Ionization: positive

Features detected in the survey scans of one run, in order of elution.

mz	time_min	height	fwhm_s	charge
318.288	10.13	3.2e1	7	-
115.967	10.13	1.8e1	4	-
130.010	10.14	2.0e1	7	-
694.349	10.16	5.6e1	6	-
730.227	10.16	4.2e1	11	-
299.188	10.16	1.9e1	3	-
677.326	10.16	1.8e1	5	-
115.970	10.16	1.8e1	15	-
660.310	10.16	2.2e1	3	-
171.993	10.16	1.3e1	3	-
186.958	10.18	3.4e1	6	-
415.191	10.18	3.2e1	4	-
695.340	10.18	2.1e1	4	-
130.971	10.20	3.9e1	20	-
130.013	10.20	1.6e1	2	-
293.203	10.21	1.3e1	9	-
111.989	10.22	1.6e1	18	-
186.953	10.24	3.1e1	4	-
111.526	10.24	2.3e1	10	-
497.284	10.25	5.1e1	7	1
169.982	10.25	1.4e1	9	-
110.023	10.26	2.8e1	18	-
154.982	10.27	1.9e1	3	-
130.972	10.27	3.3e1	4	-
477.247	10.27	2.2e1	5	-
139.991	10.28	3.4e1	14	-
477.255	10.28	2.1e1	9	-
366.133	10.29	2.4e1	5	-
195.133	10.30	1.4e1	3	-
113.968	10.31	4.3e1	47	-
519.296	10.33	5.2e1	5	-
184.979	10.33	1.8e1	5	-
659.321	10.33	6.0e1	16	-
368.129	10.36	2.1e1	11	-
158.004	10.37	3.0e1	10	-
295.214	10.37	3.0e1	6	-
677.321	10.38	2.6e1	4	-
143.969	10.38	2.2e1	4	-
141.001	10.38	1.4e1	6	-
366.633	10.38	1.8e1	5	-
182.975	10.39	2.2e1	4	-
145.950	10.39	1.5e1	5	-
704.273	10.42	4.4e1	4	-
516.287	10.42	2.1e1	4	-
706.290	10.44	4.5e1	5	-
367.633	10.44	3.6e1	13	-
732.248	10.44	3.3e1	7	-
728.227	10.44	1.6e1	4	-
515.282	10.44	5.6e1	4	-
677.337	10.44	4.7e1	7	-
368.126	10.44	3.7e1	4	-
706.775	10.44	2.5e1	6	-
309.190	10.44	1.9e1	6	-
732.235	10.45	4.2e1	5	-
186.958	10.45	3.5e1	5	-
141.961	10.45	2.7e1	8	-
678.330	10.45	2.1e1	4	-
111.526	10.45	1.9e1	3	-
110.022	10.46	2.9e1	22	-
498.271	10.47	3.5e1	4	-
569.206	10.47	2.5e1	6	-
336.242	10.47	2.3e1	6	-
706.278	10.48	4.5e1	7	-
141.965	10.48	3.8e1	7	-
366.127	10.49	4.0e1	14	-
286.109	10.49	1.5e1	3	-
262.221	10.51	2.5e1	6	-
186.960	10.54	3.7e1	4	-
1209.527	10.54	1.5e1	6	-
336.249	10.55	3.3e1	13	-
595.259	10.55	1.7e1	4	-
112.522	10.55	1.3e1	8	-
115.970	10.55	2.1e1	20	-
295.217	10.56	1.8e1	6	-
678.335	10.56	1.4e1	5	-
100.514	10.57	2.2e1	8	-
468.296	10.58	1.4e1	5	-
130.971	10.59	2.9e1	3	-
275.195	10.60	1.7e1	4	-
659.318	10.60	5.2e1	11	-
705.772	10.60	4.3e1	8	-
696.340	10.60	3.7e1	12	-
1043.398	10.60	1.7e1	4	-
716.273	10.60	1.5e1	4	-
115.965	10.60	1.3e1	5	-
704.776	10.61	2.5e1	3	-
184.984	10.61	1.6e1	5	-
154.988	10.61	1.5e1	9	-
515.291	10.62	6.1e1	12	-
732.237	10.62	4.6e1	13	1
577.239	10.62	1.3e1	4	-
722.375	10.62	1.3e1	5	-
673.245	10.63	3.5e1	7	-
293.201	10.63	3.0e1	5	-
366.127	10.63	2.9e1	8	-
355.265	10.63	2.8e1	5	-
779.243	10.63	1.5e1	5	-
368.627	10.64	1.9e1	4	-
677.323	10.65	3.9e1	4	-
128.955	10.65	2.8e1	3	-
